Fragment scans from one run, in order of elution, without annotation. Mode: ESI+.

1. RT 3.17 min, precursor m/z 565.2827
Very strong [> 60 %]: m/z 565.2807
Medium [5–25 %]: m/z 97.8586, 133.0877, 147.0471, 167.0663, 217.0915, 245.0152, 267.1508, 293.0512, 300.0672, 309.1367, 313.0862, 315.1604, 318.2739, 321.1315, 327.0255, 327.2091, 336.1440, 343.9689, 375.1852, 402.1578, 417.0818, 421.2382, 430.8760, 434.1461, 451.1507, 467.1345, 477.2461, 505.1080, 531.1333, 553.9081, 556.3135, 563.1343, 563.1783, 563.2158, 563.7700

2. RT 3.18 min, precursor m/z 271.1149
Very strong [> 60 %]: m/z 271.1127
Strong [25–60 %]: m/z 229.0254, 269.1014
Medium [5–25 %]: m/z 84.0791, 101.0602, 119.0435, 139.1105, 191.1015, 211.0809, 212.2131, 223.0854, 229.1609, 243.2240, 251.1658, 265.0972, 269.1308

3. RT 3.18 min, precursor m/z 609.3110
Very strong [> 60 %]: m/z 609.3115
Strong [25–60 %]: m/z 263.1370, 323.1391, 365.1388, 365.2134, 369.2143
Medium [5–25 %]: m/z 165.9953, 206.9747, 211.1532, 217.0798, 235.0892, 238.1170, 266.1125, 267.1232, 267.1557, 268.1228, 268.1554, 296.1428, 297.1300, 307.1523, 314.0907, 334.1255, 339.1796, 353.0984, 364.1568, 366.1328, 378.9302, 433.1762, 462.1492, 465.4497, 497.2215, 575.0973, 606.2322, 607.1337, 607.2266, 607.2809

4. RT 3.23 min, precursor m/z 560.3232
Very strong [> 60 %]: m/z 543.3045, 560.3242
Strong [25–60 %]: m/z 134.0909, 157.0868, 177.1151, 181.0551, 185.0181, 221.1398, 279.0423, 293.0788, 318.1784, 320.1055, 327.2059, 350.1839, 351.0895, 431.1989, 481.6614, 495.2402, 499.2572, 544.2969
Medium [5–25 %]: m/z 261.1426, 295.0652, 331.1746, 332.1714, 337.0865, 349.1901, 376.9109, 382.0443, 388.1059, 393.1884, 418.7220, 419.1457, 515.1737, 517.2946, 523.2828, 545.4023

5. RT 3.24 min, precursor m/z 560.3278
Very strong [> 60 %]: m/z 543.3037, 544.3090
Strong [25–60 %]: m/z 99.0436, 100.0464, 111.0498, 113.0640, 115.0066, 129.0547, 133.0849, 138.0608, 163.0747, 181.0462, 185.0504, 193.0352, 227.0268, 227.0868, 249.1009, 253.0684, 282.1895, 305.1534, 318.1994, 319.1552, 331.1815, 343.1032, 367.1750, 394.2307, 411.2251, 442.1493, 475.1832, 497.3016, 499.2876, 501.0191, 536.5046, 547.1556, 547.3419, 560.3291

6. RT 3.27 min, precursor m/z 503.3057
Very strong [> 60 %]: m/z 133.0877, 177.1110, 503.3015
Strong [25–60 %]: m/z 88.9530, 123.0815, 133.0119, 154.0554, 155.0303, 161.1158, 175.0943, 179.1283, 182.0517, 191.0767, 219.1196, 221.1388, 239.0976, 251.1278, 257.1372, 258.0923, 265.1606, 292.1862, 299.0612, 341.9452, 343.1166, 412.1414, 414.1885, 416.1716, 418.1432, 439.1157, 460.2683, 465.1833, 475.0960, 497.4698, 498.2692, 500.7469, 501.1345

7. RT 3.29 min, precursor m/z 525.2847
Very strong [> 60 %]: m/z 525.2888
Medium [5–25 %]: m/z 137.0580, 219.1016, 327.1574, 523.2756, 523.7748
Weak [≤ 5 %]: m/z 136.0802, 139.0096, 149.0645, 155.0701, 189.1039, 191.1099, 192.1017, 206.0852, 221.1261, 235.0953, 247.2103, 254.2064, 264.1260, 267.1544, 283.1567, 295.1333, 296.1361, 297.2331, 319.0805, 321.1388, 338.1505, 339.1761, 345.1735, 396.7044, 445.2475, 455.2354, 479.2355, 479.2660, 498.4963, 514.0626

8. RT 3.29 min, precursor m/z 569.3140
Very strong [> 60 %]: m/z 569.3135
Strong [25–60 %]: m/z 114.1374, 181.0472, 325.1711, 365.1424, 567.2966, 567.8022
Medium [5–25 %]: m/z 119.0848, 193.0491, 195.0814, 207.1380, 252.1226, 265.1426, 267.1298, 267.1591, 283.1499, 284.8370, 299.1853, 307.1434, 314.0837, 325.2017, 326.1624, 338.1944, 342.9510, 353.1583, 443.0999, 455.7069, 459.2786, 508.1681, 516.1134, 546.3040, 547.7983, 548.9402, 553.0000, 565.8420, 567.1542

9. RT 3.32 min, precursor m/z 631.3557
Very strong [> 60 %]: m/z 139.0448, 181.0543, 217.1122, 389.1234, 454.0642
Strong [25–60 %]: m/z 105.0323, 127.0367, 155.0602, 203.1017, 207.0350, 234.1229, 251.1218, 261.0717, 261.1289, 267.1624, 268.0871, 279.0954, 285.1597, 293.1468, 299.0891, 307.1385, 316.8766, 349.1267, 390.1237, 393.2158, 407.2030, 434.1173, 480.0944, 494.7352, 499.2655, 503.3029, 516.6156, 520.1866, 538.9741, 559.2803, 590.8356

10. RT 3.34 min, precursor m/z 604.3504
Very strong [> 60 %]: m/z 587.3260, 604.3561
Strong [25–60 %]: m/z 150.0870, 161.0605, 174.0742, 182.8774, 205.0865, 237.0987, 240.1517, 251.0210, 257.0738, 259.0273, 288.1353, 307.1526, 327.2023, 340.0640, 343.0876, 344.8373, 365.1450, 404.2445, 441.1561, 454.1619, 487.8006, 518.5176, 523.6698, 548.3392, 584.1014, 588.3341, 589.3203, 601.3027
Medium [5–25 %]: m/z 189.0492, 265.1331, 315.1183, 484.1588, 499.2702, 591.3536

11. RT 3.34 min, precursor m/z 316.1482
Very strong [> 60 %]: m/z 316.1487
Strong [25–60 %]: m/z 149.0617
Medium [5–25 %]: m/z 92.0927, 105.0323, 129.0502, 133.0580, 149.1059, 151.1397, 159.0612, 159.0913, 173.0909, 189.1697, 197.1078, 199.0547, 209.0813, 210.1222, 211.0927, 217.1123, 219.0981, 227.0600, 232.9915, 236.1893, 239.0764, 241.1459, 252.0943, 261.1233, 265.1331, 267.1039, 279.1385, 281.1208, 288.0880, 291.1194, 296.1500, 297.1544, 305.0980, 314.1927

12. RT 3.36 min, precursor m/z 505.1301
Very strong [> 60 %]: m/z 505.1331
Medium [5–25 %]: m/z 120.0839, 123.0044, 133.1108, 151.0443, 177.1602, 181.0473, 191.1402, 209.1510, 249.1042, 265.1266, 270.0591, 278.1254, 279.1203, 282.0827, 294.0370, 295.1985, 307.1526, 311.1876, 312.9879, 315.1147, 353.2072, 357.1231, 363.7623, 367.2287, 370.1293, 372.1577, 396.1024, 410.1927, 419.0275, 453.2504, 477.1988, 502.2792, 503.1520, 503.2584, 503.3923

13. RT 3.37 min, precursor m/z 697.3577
Very strong [> 60 %]: m/z 697.3621
Medium [5–25 %]: m/z 140.1454, 165.0148, 204.9611, 207.0293, 213.1334, 221.1043, 283.0529, 305.1571, 306.0583, 307.1526, 311.0262, 322.2278, 331.1492, 341.2394, 351.1864, 355.1925, 369.2147, 389.1848, 405.0973, 405.1454, 471.6757, 500.2045, 503.6022, 525.2879, 540.1208, 567.7472, 576.5211, 604.5134, 642.8620, 647.3915, 667.3284, 688.3873, 693.4253, 694.3952, 695.3291

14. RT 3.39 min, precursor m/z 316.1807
Very strong [> 60 %]: m/z 149.0619, 316.1792
Strong [25–60 %]: m/z 102.9781, 108.0790, 131.0725, 133.0854, 133.8465, 145.0435, 150.0600, 151.0442, 154.9189, 174.0688, 175.0575, 177.1128, 184.1228, 207.1465, 211.0645, 219.1190, 221.1384, 228.9953, 255.2259, 259.0462, 261.1455, 272.1494, 275.0930, 284.0749, 293.6819, 296.0880, 297.1432, 297.2090, 298.1843, 299.1887, 301.1162, 305.0907, 314.2068
Medium [5–25 %]: m/z 297.0512

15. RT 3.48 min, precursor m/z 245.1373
Very strong [> 60 %]: m/z 245.1391
Strong [25–60 %]: m/z 227.1303
Medium [5–25 %]: m/z 91.0547, 95.0906, 96.0518, 99.9728, 118.1225, 125.0934, 128.1632, 135.0537, 151.0786, 155.0380, 158.0512, 169.0067, 171.1036, 172.1039, 175.0288, 182.0708, 189.1129, 195.1038, 197.0017, 200.0472, 207.0236, 209.1165, 216.2100, 228.1372, 229.1251

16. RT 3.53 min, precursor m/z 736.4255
Very strong [> 60 %]: m/z 736.4333
Strong [25–60 %]: m/z 133.0856, 203.0424, 305.1677, 330.1252, 349.1642, 360.6904, 379.8496, 393.2122, 442.7402, 497.3200, 546.3140, 651.8510
Medium [5–25 %]: m/z 217.0831, 243.0289, 245.0872, 319.0815, 319.1129, 335.1892, 365.1376, 367.2103, 376.9150, 423.1856, 505.1133, 525.2791, 536.0997, 569.2092, 598.3295, 600.1956, 603.2177, 614.1630, 679.3521, 709.1534, 718.7313, 720.3757, 730.2277

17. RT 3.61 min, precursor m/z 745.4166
Very strong [> 60 %]: m/z 743.4081, 745.4143
Strong [25–60 %]: m/z 742.3821
Medium [5–25 %]: m/z 149.0573, 183.0174, 214.0584, 215.1372, 245.0653, 247.1229, 254.3112, 267.0616, 287.0551, 289.9761, 291.0616, 314.1298, 319.1803, 337.1523, 365.1872, 367.2058, 387.1536, 426.7179, 439.2290, 451.2357, 496.7961, 503.1378, 505.2383, 506.2051, 519.1213, 580.0390, 589.6801, 596.1793, 652.7198, 699.3814, 700.8929, 741.3844, 743.1165

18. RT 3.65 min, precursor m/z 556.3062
Very strong [> 60 %]: m/z 556.3074
Strong [25–60 %]: m/z 553.8530
Medium [5–25 %]: m/z 107.0883, 114.1035, 133.0856, 174.0665, 179.0675, 181.0443, 217.1154, 243.1282, 276.9651, 295.1885, 299.1094, 307.1528, 335.1929, 349.1956, 413.0965, 415.8357, 418.2459, 473.2509, 490.2746, 508.1867, 517.3267, 523.2922, 533.2924, 534.3087, 536.5008, 537.9309, 545.3312, 545.7932, 552.9774, 553.2690, 554.1809, 554.3317, 554.6404, 554.7686

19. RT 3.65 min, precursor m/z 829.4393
Very strong [> 60 %]: m/z 829.4481
Strong [25–60 %]: m/z 272.0287, 347.1774, 535.7128, 706.2203
Medium [5–25 %]: m/z 109.0331, 129.0707, 210.1628, 231.0574, 236.0702, 237.0069, 262.0699, 286.0615, 309.1023, 378.2029, 405.1898, 411.0521, 425.1779, 495.1476, 529.1088, 542.0842, 549.1788, 551.1722, 568.6823, 582.2754, 586.3360, 596.7533, 629.1846, 629.2794, 629.7139, 631.1831, 655.2093, 686.9003, 697.0837, 787.8544, 818.4361

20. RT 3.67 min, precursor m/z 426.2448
Very strong [> 60 %]: m/z 263.1520, 426.2455
Strong [25–60 %]: m/z 100.0525, 111.0443, 133.0864, 139.0825, 147.8642, 149.0938, 180.0810, 219.1307, 227.1440, 241.1347, 265.1624, 282.0728, 285.1617, 295.1850, 305.1537, 305.1816, 307.1829, 329.1867, 329.6769, 351.7015, 368.1257, 371.2331, 390.2302, 404.2181, 404.7330, 410.9713, 423.2485
Medium [5–25 %]: m/z 407.2395, 415.2257

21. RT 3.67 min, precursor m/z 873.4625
Very strong [> 60 %]: m/z 873.4734
Medium [5–25 %]: m/z 137.0595, 177.0993, 233.0676, 299.1306, 314.1582, 351.1717, 353.1999, 359.0479, 377.1391, 388.0746, 422.0971, 429.1886, 433.0733, 444.4630, 451.2148, 461.2433, 463.2374, 556.5447, 579.1864, 649.1199, 655.1479, 667.2722, 698.3558, 741.6797, 745.1801, 771.8525, 772.2064, 777.0646, 811.5606, 831.6992, 835.1008, 853.4680, 865.1953, 869.3217, 871.5201

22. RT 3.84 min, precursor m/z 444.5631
Very strong [> 60 %]: m/z 387.2119, 437.2399, 442.8954
Strong [25–60 %]: m/z 233.1118, 235.0827, 265.1522, 291.0715, 304.0451, 308.1122, 323.1963, 354.1800, 357.8603, 442.3008, 442.7142, 442.8482
Medium [5–25 %]: m/z 156.1127, 197.0461, 198.0896, 217.1061, 322.6706, 349.1896, 385.2248, 398.1683, 403.9519, 407.2267, 408.2556, 415.1857, 437.9072

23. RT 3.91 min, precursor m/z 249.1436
Very strong [> 60 %]: m/z 247.1302, 249.1439
Strong [25–60 %]: m/z 77.9464, 113.0598, 146.9797, 148.1087, 153.0494, 159.1113, 183.1143, 191.1100, 193.1183, 210.0385, 216.0783, 247.0822
Medium [5–25 %]: m/z 146.0353, 210.1453, 229.1431

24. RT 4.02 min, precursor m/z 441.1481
Very strong [> 60 %]: m/z 105.1425, 109.1017, 125.0993, 179.0621, 183.1036, 235.0895, 239.1227, 244.1875, 251.1788, 285.1632, 295.1029, 306.1698, 311.1035, 319.1662, 323.2290, 328.1067, 343.0841, 351.1194, 357.1421, 402.4937, 406.2399, 407.2555, 408.2804, 433.7818, 438.2120, 438.4995, 439.2005, 439.2433, 439.3001
Strong [25–60 %]: m/z 308.1686, 394.1362, 404.2246, 410.9430, 423.0831, 423.1691, 425.1531

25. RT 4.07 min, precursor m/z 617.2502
Very strong [> 60 %]: m/z 615.2351, 617.2540
Strong [25–60 %]: m/z 437.2066, 442.1553
Medium [5–25 %]: m/z 230.8456, 233.1496, 264.0746, 280.3073, 281.0809, 286.9407, 319.2125, 335.1004, 335.1709, 372.1732, 372.8955, 384.3744, 392.1316, 405.1696, 421.1449, 427.1541, 445.1683, 467.2299, 484.0978, 490.1555, 506.3442, 509.2820, 519.2024, 550.8217, 571.9095, 598.5194, 603.2910, 604.9592, 613.3051, 614.2370, 614.2814, 615.3474

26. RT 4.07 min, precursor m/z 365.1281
Very strong [> 60 %]: m/z 108.9396, 124.0774, 195.1039, 226.1044, 229.9816, 241.1182, 241.1584, 249.1170, 249.1569, 252.1266, 272.0910, 294.0918, 301.1133, 307.1527, 307.1946, 309.1827, 310.7631, 331.1276, 348.1942
Strong [25–60 %]: m/z 151.0468, 167.0743, 183.1010, 188.0873, 195.0622, 207.1010, 213.1393, 269.0038, 285.0154, 285.1902, 304.1637, 321.1035, 327.2025, 334.1478, 347.1884, 349.1456, 363.2198

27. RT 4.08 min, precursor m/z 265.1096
Very strong [> 60 %]: m/z 130.0380, 205.0824
Strong [25–60 %]: m/z 85.9898, 88.1179, 128.0619, 165.0890, 173.0595, 189.0575, 190.0595, 206.0912, 209.1253, 217.0835, 231.1754, 235.1719, 248.1315, 249.1358
Medium [5–25 %]: m/z 102.0492, 115.0527, 161.0555, 173.9955, 191.0358, 211.1507, 236.0916, 247.1261, 248.2381, 263.1148, 263.1641

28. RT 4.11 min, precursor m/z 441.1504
Very strong [> 60 %]: m/z 441.1508
Strong [25–60 %]: m/z 331.2349, 439.2683
Medium [5–25 %]: m/z 93.8756, 133.0809, 147.0424, 174.0610, 188.1035, 217.0594, 231.0662, 235.0588, 239.0701, 246.1444, 247.1353, 248.1595, 257.0896, 263.1178, 291.1328, 312.1643, 318.1178, 323.1357, 323.2144, 363.1853, 379.2094, 382.4137, 390.2220, 394.1319, 400.1051, 421.2221, 423.2343, 425.0460, 427.1825, 427.6557, 431.2110, 439.1245, 439.2260

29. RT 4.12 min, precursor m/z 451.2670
Very strong [> 60 %]: m/z 449.2343, 451.2637
Medium [5–25 %]: m/z 135.1183, 153.0912, 166.0646, 185.0667, 197.0434, 218.1457, 233.1203, 245.1368, 267.1493, 277.0443, 277.1701, 285.2840, 305.1430, 307.0896, 307.1838, 309.1089, 311.1138, 333.1186, 337.1960, 340.2987, 351.1751, 362.2490, 379.1203, 396.1220, 407.2913, 410.9265, 411.1386, 412.6552, 414.2780, 421.1853, 427.0673, 429.7491, 433.2199, 436.2653

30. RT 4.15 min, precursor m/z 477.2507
Very strong [> 60 %]: m/z 210.1250, 249.1164, 300.0399, 477.2578
Strong [25–60 %]: m/z 111.0792, 137.0641, 152.0022, 158.9858, 169.0791, 179.0620, 185.1209, 212.1321, 221.1368, 232.1264, 233.0826, 239.0733, 249.0977, 279.1087, 280.1538, 305.2579, 315.1288, 321.1318, 323.1215, 393.2317, 409.1734, 422.9396, 439.1455, 450.1328, 459.2713, 460.2049, 461.2590, 461.9272, 469.2797, 475.1992, 475.2397, 475.3440

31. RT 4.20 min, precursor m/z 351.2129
Very strong [> 60 %]: m/z 351.2129
Medium [5–25 %]: m/z 99.0397, 101.0583, 106.0690, 114.9213, 124.1616, 125.0191, 130.0629, 131.0840, 133.0281, 135.1207, 137.1037, 143.0990, 167.0794, 182.0896, 183.2301, 185.0532, 203.1415, 216.1075, 222.0019, 237.1109, 242.1978, 245.2117, 273.2576, 274.1598, 281.1708, 303.1854, 329.9658, 330.3275, 333.1769, 333.2023, 335.2691, 345.1700, 349.0375, 349.1664, 349.2007

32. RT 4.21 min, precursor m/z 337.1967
Very strong [> 60 %]: m/z 175.0840, 263.1275, 277.2233, 335.1829, 337.1957
Strong [25–60 %]: m/z 105.0813, 117.0390, 126.1075, 129.9721, 151.8673, 161.0630, 188.0380, 237.9422, 245.0185, 246.2070, 247.1291, 249.1451, 270.1376, 303.1611, 305.8563, 317.1708, 322.1384, 335.1551
Medium [5–25 %]: m/z 182.8666, 263.9094, 299.0340

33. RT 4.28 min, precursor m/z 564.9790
Very strong [> 60 %]: m/z 91.9953, 265.1646, 297.1027, 321.1102, 323.0927, 349.2133, 352.2089, 382.1956, 385.1396, 414.1240, 467.1131, 489.2299, 515.0332, 544.1707, 546.3457, 553.7912, 561.9568, 562.2777, 562.7781, 562.9434, 563.3640, 564.9710
Strong [25–60 %]: m/z 231.1720, 270.1603, 305.1221, 324.0916, 337.1812, 365.1222, 393.0854, 549.1592, 561.3238

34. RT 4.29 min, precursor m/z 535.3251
Very strong [> 60 %]: m/z 243.1495, 535.3293
Strong [25–60 %]: m/z 104.8895, 109.0870, 141.0894, 177.1176, 181.0569, 186.8770, 215.0553, 265.1588, 302.0841, 309.2138, 313.1144, 321.1673, 323.9053, 324.2421, 328.1459, 334.6642, 365.1641, 367.1979, 382.9626, 389.8445, 421.2179, 421.2669, 423.1686, 431.6987, 455.1418, 477.2028, 481.7352, 486.2058, 499.1473, 512.7772, 518.2090, 522.6723, 532.9560, 533.2906

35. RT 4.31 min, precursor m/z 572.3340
Very strong [> 60 %]: m/z 131.0497, 314.9765, 465.1533, 556.8489, 570.3668
Strong [25–60 %]: m/z 149.0911, 159.0785, 164.0750, 181.1023, 191.0767, 196.7807, 223.1448, 239.1253, 253.8953, 278.1151, 337.1006, 365.1352, 368.2205, 375.1773, 397.1681, 397.2038, 401.1405, 417.7242, 418.1555, 436.2011, 463.1037, 471.4287, 498.9848, 505.6671, 525.3236, 537.1913, 553.2925, 559.1808, 562.3245, 569.2839, 569.3349

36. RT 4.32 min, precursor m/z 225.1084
Very strong [> 60 %]: m/z 225.1079
Strong [25–60 %]: m/z 207.1367
Medium [5–25 %]: m/z 91.0527, 99.0415, 105.0669, 109.0973, 128.9845, 135.1113, 141.9583, 168.1847, 181.0890, 182.0625, 184.1012, 184.9745, 185.0963, 186.0371, 191.0657, 195.1258, 205.1176, 209.1134, 209.1479, 209.1767, 223.1300

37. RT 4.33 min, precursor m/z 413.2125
Very strong [> 60 %]: m/z 413.2137
Medium [5–25 %]: m/z 107.0489, 119.0869, 125.0947, 171.0984, 175.1391, 183.9554, 209.1076, 221.1602, 224.1717, 225.1234, 245.0245, 245.1148, 245.1366, 249.1196, 255.1845, 259.0974, 259.1551, 263.0917, 263.1757, 268.3215, 271.1163, 297.1711, 307.1243, 324.2240, 375.2545, 376.2576, 377.2273, 378.1092, 391.1619, 393.2549, 394.1909, 397.1205, 397.2276, 411.2328, 411.2773

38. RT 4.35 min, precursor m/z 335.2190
Very strong [> 60 %]: m/z 335.2166
Strong [25–60 %]: m/z 218.0957, 225.1099
Medium [5–25 %]: m/z 136.9918, 137.0594, 181.0757, 183.0442, 187.1683, 191.1374, 195.0870, 219.0638, 223.1539, 243.0565, 277.1693, 281.1406, 306.0998, 313.1567, 317.1387, 317.1742, 318.3166, 323.9734, 333.1549, 333.1801, 333.1897

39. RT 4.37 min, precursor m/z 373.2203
Very strong [> 60 %]: m/z 133.0993, 151.0712, 157.0993, 198.1879, 203.0990, 208.0759, 215.0614, 227.1230, 229.0799, 233.9495, 239.0734, 242.1050, 245.1339, 280.1306, 281.2076, 310.1107, 321.0677, 322.1064, 335.2291, 337.1706, 353.2297, 357.2022, 359.2401
Strong [25–60 %]: m/z 119.1414, 124.1638, 163.1435, 193.0824, 255.2898, 302.0706, 358.1470, 371.2521
Medium [5–25 %]: m/z 109.0788, 192.9635, 322.6817

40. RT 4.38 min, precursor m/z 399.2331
Very strong [> 60 %]: m/z 399.2345
Strong [25–60 %]: m/z 247.0948, 307.0968, 397.2798
Medium [5–25 %]: m/z 131.0863, 189.0876, 197.1190, 202.0905, 215.0701, 227.0570, 227.1410, 229.1582, 264.0874, 275.0900, 303.1439, 321.1961, 323.1431, 329.1060, 330.1322, 331.1673, 337.0244, 351.3245, 352.0897, 353.1212, 353.8135, 354.0531, 354.1430, 357.1420, 362.2720, 363.1514, 365.1378, 365.2443, 367.2211, 375.1741, 377.0848, 397.0735

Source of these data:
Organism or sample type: Homo sapiens
Acquired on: maXis
Method: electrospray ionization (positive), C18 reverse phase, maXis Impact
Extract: ethanol-water (1:1)
Material: skin swab
Clinical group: healthy
Data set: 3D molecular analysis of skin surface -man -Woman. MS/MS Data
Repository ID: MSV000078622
